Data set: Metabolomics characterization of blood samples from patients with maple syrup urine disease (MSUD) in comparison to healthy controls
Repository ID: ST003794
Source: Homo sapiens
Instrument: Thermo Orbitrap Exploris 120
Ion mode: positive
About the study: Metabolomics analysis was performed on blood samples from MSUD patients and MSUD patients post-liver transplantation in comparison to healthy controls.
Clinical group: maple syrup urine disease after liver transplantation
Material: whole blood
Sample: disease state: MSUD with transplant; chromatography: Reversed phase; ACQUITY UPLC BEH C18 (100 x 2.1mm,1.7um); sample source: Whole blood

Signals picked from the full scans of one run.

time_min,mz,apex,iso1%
1.57,223.523,3.5e5,-
1.57,244.645,2.9e5,-
1.57,213.123,2.8e5,-
1.57,382.615,2.2e5,-
1.57,472.240,1.5e6,-
1.57,176.074,9.1e5,-
1.57,281.113,8.9e5,-
1.57,403.887,8.2e5,59
1.57,221.092,8.2e5,-
1.57,380.148,7.8e5,-
1.57,367.150,7.4e5,-
1.57,475.149,7.3e5,-
1.57,467.261,6.8e5,-
1.57,436.139,6.3e5,-
1.57,279.134,5.9e5,-
1.57,310.176,5.9e5,-
1.57,426.249,5.7e5,-
1.57,391.123,5.5e5,-
1.57,194.118,5.4e5,-
1.57,676.336,4.4e5,-
1.57,210.113,4.4e5,-
1.57,352.116,4.4e5,-
1.57,581.249,4.1e5,-
1.57,179.048,4.1e5,-
1.57,145.032,3.8e5,-
1.57,138.091,3.6e5,-
1.57,223.108,3.5e5,-
1.57,428.168,3.3e5,-
1.57,399.139,3.1e5,-
1.57,461.249,1.6e6,59
1.57,360.202,1.5e6,-
1.57,830.756,1.2e6,-
1.57,522.290,1.2e6,46
1.57,478.149,1.1e6,-
1.57,712.363,9.9e5,-
1.57,309.174,9.3e5,-
1.57,425.998,9.1e5,-
1.57,712.220,7.2e5,-
1.57,78.898,7.1e5,-
1.57,621.946,6.6e5,-
1.57,364.135,6.6e5,-
1.57,240.181,6.3e5,-
1.57,78.882,6.1e5,-
1.57,363.128,6.1e5,-
1.57,623.318,6.0e5,-
1.57,92.029,5.8e5,-
1.57,277.085,5.4e5,-
1.57,831.090,5.1e5,-
1.57,273.655,4.9e5,-
1.57,92.011,4.9e5,-
1.57,283.668,4.8e5,-
1.57,78.914,4.8e5,-
1.57,572.300,4.1e5,-
1.57,398.683,4.0e5,-
1.57,403.219,3.5e5,-
1.57,386.121,3.2e5,-
1.57,290.160,3.1e5,-
1.57,855.098,3.1e5,-
1.57,492.165,2.5e5,-
1.58,167.084,1.5e6,-
1.58,315.080,1.3e6,-
1.58,192.066,1.1e6,-
1.58,630.783,1.0e6,64
1.58,246.145,1.0e6,-
1.58,251.665,9.9e5,-
1.58,216.123,8.8e5,-
1.58,830.923,8.6e5,-
1.58,407.715,7.4e5,-
1.58,489.057,7.3e5,-
1.58,508.196,6.4e5,-
1.58,358.126,6.3e5,-
1.58,573.757,5.7e5,62
1.58,712.077,5.7e5,-
1.58,103.055,5.6e5,-
1.58,169.061,5.6e5,-
1.58,712.507,4.6e5,-
1.58,568.312,4.5e5,-
1.58,663.685,4.1e5,-
1.58,589.283,4.0e5,-
1.58,369.128,3.7e5,-
1.58,489.257,3.2e5,-
1.58,202.078,1.4e6,-
1.58,233.150,1.4e6,-
1.58,461.012,1.2e6,69
1.58,404.228,1.0e6,-
1.58,189.123,8.7e5,-
1.58,538.781,8.5e5,-
1.58,465.920,8.0e5,85
1.58,425.167,7.7e5,-
1.58,538.530,7.5e5,-
1.58,543.615,6.9e5,72
1.58,287.161,6.6e5,-
1.58,100.011,6.6e5,-
1.58,577.320,6.6e5,79
1.58,479.022,6.3e5,-
1.58,431.226,5.9e5,-
1.58,494.180,5.7e5,-
1.58,464.169,5.5e5,-
1.58,757.799,5.3e5,75
1.58,568.295,5.2e5,-
1.58,309.648,4.9e5,-
1.58,298.097,4.8e5,-
1.58,452.170,4.6e5,-
1.58,334.140,4.6e5,-
1.58,518.181,3.5e5,-
1.58,614.682,3.5e5,-
1.58,197.129,3.3e5,-
1.58,74.096,2.9e5,-
1.59,284.207,1.5e6,-
1.59,461.263,1.3e6,-
1.59,698.377,1.2e6,25
1.59,609.118,1.1e6,-
1.59,608.917,1.1e6,-
1.59,315.134,1.0e6,-
1.59,583.310,9.9e5,-
1.59,583.109,9.7e5,-
1.59,654.208,8.4e5,-
1.59,370.227,7.7e5,-
1.59,582.908,7.6e5,-
1.59,672.344,7.4e5,-
1.59,520.196,7.1e5,-
1.59,388.613,6.9e5,-
1.59,253.118,5.9e5,-
1.59,608.717,5.8e5,-
1.59,429.234,5.0e5,-
1.59,528.691,4.3e5,-
1.59,111.519,4.2e5,-
1.59,550.207,3.8e5,-
1.59,519.188,3.4e5,-
1.59,408.143,3.1e5,-
1.59,170.081,1.5e6,-
1.59,415.255,1.2e6,-
1.59,666.346,1.2e6,-
1.59,666.546,1.1e6,-
1.59,448.175,9.6e5,-
1.59,100.076,9.4e5,-
1.59,307.140,9.0e5,-
1.59,476.170,8.8e5,-
1.59,666.747,7.3e5,-
1.59,643.833,7.3e5,-
1.59,276.633,7.0e5,-
1.59,487.149,5.8e5,-
1.59,304.150,4.9e5,-
1.59,291.639,4.6e5,-
1.59,457.180,4.0e5,-
1.59,272.135,3.7e5,-
1.60,90.526,1.7e6,-
1.60,181.072,1.7e6,-
1.60,478.186,9.5e5,-
1.60,159.092,8.1e5,-
1.60,414.189,7.7e5,-
1.60,318.166,7.5e5,-
1.60,506.181,6.7e5,-
1.60,146.060,5.9e5,-
1.60,531.257,5.3e5,-
1.60,589.716,5.0e5,-
1.60,434.159,4.4e5,-
1.60,512.199,4.1e5,-
1.60,666.145,4.0e5,-
1.60,586.286,3.7e5,-
1.60,769.334,9.5e5,-
1.60,207.113,9.4e5,-
1.60,378.151,8.2e5,-
1.60,709.974,7.5e5,-
1.60,420.161,7.3e5,-
1.60,262.098,6.9e5,-
1.60,699.159,5.3e5,-
1.60,511.191,5.2e5,-
1.60,407.495,5.1e5,-
1.60,286.623,4.0e5,-
1.60,698.959,3.6e5,-
1.60,393.480,3.5e5,-
1.61,612.695,1.5e6,-
1.61,869.448,1.3e6,-
1.61,545.554,1.3e6,-
1.61,263.139,1.3e6,-
1.61,574.060,1.1e6,92
1.61,545.304,1.0e6,71
1.61,748.415,8.8e5,-
1.61,490.186,8.6e5,-
1.61,845.966,8.6e5,-
1.61,705.057,8.5e5,-
1.61,704.973,7.5e5,105
1.61,246.170,6.4e5,-
1.61,344.228,5.1e5,-
1.61,765.079,5.0e5,-
1.61,406.164,4.7e5,-
1.61,855.187,4.5e5,-
1.61,500.199,4.3e5,-
1.61,582.800,3.7e5,-
1.61,926.843,3.7e5,-
1.61,297.629,3.6e5,-
1.61,680.340,3.5e5,-
1.61,449.182,3.3e5,-
1.61,502.186,3.1e5,-
1.61,407.154,3.1e5,-
1.61,524.513,1.7e6,83
1.61,413.154,1.6e6,40
1.61,857.972,1.4e6,-
1.61,399.156,1.3e6,-
1.61,705.223,9.8e5,-
1.61,769.151,9.6e5,-
1.61,612.767,9.5e5,-
1.61,769.243,8.5e5,-
1.61,317.654,8.4e5,-
1.61,428.204,8.2e5,-
1.61,398.148,8.0e5,-
1.61,612.981,8.0e5,-
1.61,245.186,8.0e5,-
1.61,713.393,7.7e5,-
1.61,292.142,7.5e5,-
1.61,499.191,7.4e5,-
1.61,748.292,7.3e5,-
1.61,79.424,7.2e5,-
1.61,79.405,7.0e5,-
1.61,79.415,6.8e5,-
1.61,445.179,6.8e5,42
1.61,651.053,6.7e5,-
1.61,846.067,6.7e5,-
1.61,86.624,6.5e5,-
1.61,774.243,6.3e5,-
1.61,713.224,6.0e5,-
1.61,86.614,6.0e5,-
1.61,713.309,5.8e5,-
1.61,79.396,5.7e5,-
1.61,769.425,5.5e5,-
1.61,772.369,5.4e5,141
1.61,932.941,5.3e5,-
1.61,709.888,5.2e5,-
1.61,650.898,5.2e5,-
1.61,496.233,4.8e5,-
1.61,86.634,4.8e5,-
1.61,86.604,4.7e5,-
1.61,778.246,4.6e5,-
1.61,560.970,4.6e5,103
1.61,290.111,4.5e5,-
1.61,699.015,4.5e5,-
1.61,612.910,4.3e5,-
1.61,391.141,4.2e5,-
1.61,656.156,4.2e5,-
1.61,79.433,4.2e5,-
1.61,377.143,4.1e5,-
1.61,527.947,4.1e5,95
1.61,73.306,3.9e5,-
1.61,748.165,3.9e5,-
1.61,491.193,1.5e6,45
1.61,510.508,1.1e6,-
1.61,772.536,1.1e6,-
1.61,612.623,1.1e6,-
1.61,510.257,7.8e5,86
1.61,926.640,7.6e5,-
1.61,466.203,7.3e5,-
1.61,933.060,7.3e5,-
1.61,922.026,6.5e5,-
1.61,778.062,5.9e5,-
1.61,752.397,5.5e5,-
1.61,405.156,5.4e5,-
1.61,933.121,5.0e5,-
1.61,762.412,4.7e5,-
1.61,693.355,4.7e5,-
1.61,390.151,4.6e5,-
1.61,726.736,4.5e5,118
1.61,658.362,4.3e5,-
1.61,772.872,4.1e5,-
1.61,778.337,4.0e5,-
1.61,711.141,4.0e5,-
1.61,309.780,4.0e5,-
1.61,777.972,3.9e5,-
1.61,846.268,3.6e5,-
1.61,297.119,3.4e5,-
1.62,793.976,1.6e6,-
1.62,617.872,1.5e6,-
1.62,279.633,1.5e6,31
1.62,694.729,1.4e6,129
1.62,678.773,1.3e6,-
1.62,678.973,1.1e6,-
1.62,687.977,1.1e6,-
1.62,384.151,1.0e6,30
1.62,617.649,1.0e6,-
1.62,793.832,9.7e5,-
1.62,687.727,9.0e5,-
1.62,635.343,7.1e5,99
1.62,847.966,6.7e5,63
1.62,922.138,6.5e5,-
1.62,618.205,6.4e5,-
1.62,932.884,5.7e5,-
1.62,694.604,5.4e5,-
1.62,926.138,5.4e5,116
1.62,756.297,5.3e5,-
1.62,847.714,5.3e5,-
1.62,436.676,4.9e5,-
1.62,698.387,3.6e5,-
1.62,777.789,3.6e5,-
1.62,635.177,3.3e5,150
1.62,490.687,3.3e5,-
1.62,794.119,1.7e6,-
1.62,617.760,1.6e6,68
1.62,794.263,1.5e6,-
1.62,687.852,1.1e6,-
1.62,794.405,9.5e5,-
1.62,412.146,9.3e5,43
1.62,688.102,7.7e5,-
1.62,611.536,7.3e5,-
1.62,785.830,6.8e5,-
1.62,695.481,6.3e5,-
1.62,458.205,6.2e5,-
1.62,507.207,5.9e5,51
1.62,786.116,5.9e5,-
1.62,482.188,5.8e5,-
1.62,422.128,5.4e5,-
1.62,921.913,5.1e5,94
1.62,465.195,5.1e5,-
1.62,419.154,4.8e5,-
1.62,754.103,4.4e5,-
1.62,617.996,4.3e5,103
1.62,679.174,4.3e5,-
1.62,503.194,3.9e5,-
1.62,506.199,3.4e5,-
1.62,330.662,3.4e5,-
1.63,437.200,9.9e5,53
1.63,457.197,8.8e5,53
1.63,437.182,8.1e5,-
1.63,483.196,6.9e5,42
1.63,269.106,6.1e5,-
1.63,427.169,5.8e5,-
1.63,611.648,5.7e5,-
1.63,459.213,5.2e5,-
1.63,435.166,4.2e5,-
1.63,444.171,4.0e5,-
1.63,605.310,4.0e5,159
1.63,436.174,1.3e6,-
1.63,498.201,8.0e5,-
1.63,428.195,7.7e5,-
1.63,926.305,6.5e5,-
1.63,753.960,5.8e5,-
1.63,504.201,5.6e5,-
1.63,438.190,5.1e5,-
1.63,458.196,4.9e5,-
1.63,440.177,4.3e5,-
1.63,914.095,4.1e5,-
1.63,433.170,3.6e5,-
1.63,325.630,3.5e5,-
1.64,241.204,1.2e6,-
1.64,474.191,9.3e5,-
1.64,227.175,8.6e5,-
1.64,450.190,8.4e5,-
1.64,279.170,7.2e5,-
1.64,420.197,6.2e5,-
1.64,370.162,6.0e5,-
1.64,347.124,6.0e5,-
1.64,450.172,3.8e5,-
1.64,440.195,3.5e5,-
1.64,450.208,1.6e6,36
1.64,460.175,1.5e6,-
1.64,476.206,1.3e6,-
1.64,480.201,1.3e6,-
1.64,172.097,1.2e6,-
1.64,506.217,1.2e6,-
1.64,287.100,1.1e6,-
1.64,846.948,1.0e6,-
1.64,130.159,9.9e5,-
1.64,492.201,9.6e5,-
1.64,453.344,9.3e5,-
1.64,536.228,8.9e5,-
1.64,179.048,8.8e5,-
1.64,534.212,8.6e5,-
1.64,552.259,7.4e5,-
1.64,405.175,7.3e5,-
1.64,754.585,6.5e5,-
1.64,254.059,5.7e5,-
1.64,114.092,5.6e5,-
1.64,441.184,5.5e5,-
1.64,297.617,5.0e5,-
1.64,307.169,5.0e5,-
1.65,784.339,1.2e6,-
1.65,550.243,1.2e6,-
1.65,432.180,9.1e5,-
1.65,692.306,8.9e5,-
1.65,548.228,8.0e5,-
1.65,260.131,7.3e5,-
1.65,419.171,7.2e5,-
1.65,846.783,7.0e5,106
1.65,184.097,6.5e5,-
1.65,250.147,6.5e5,-
1.65,933.002,5.7e5,-
1.65,516.201,5.1e5,-
1.65,606.268,4.6e5,-
1.65,695.883,3.5e5,-
1.65,840.077,1.6e6,150
1.65,494.217,1.5e6,-
1.65,840.719,1.5e6,-
1.65,420.180,1.2e6,-
1.65,905.468,8.3e5,-
1.65,442.192,8.2e5,-
1.65,430.211,8.1e5,-
1.65,784.206,6.0e5,-
1.65,158.118,5.9e5,-
1.65,260.186,5.5e5,-
1.65,576.259,5.1e5,-
1.65,317.153,5.0e5,-
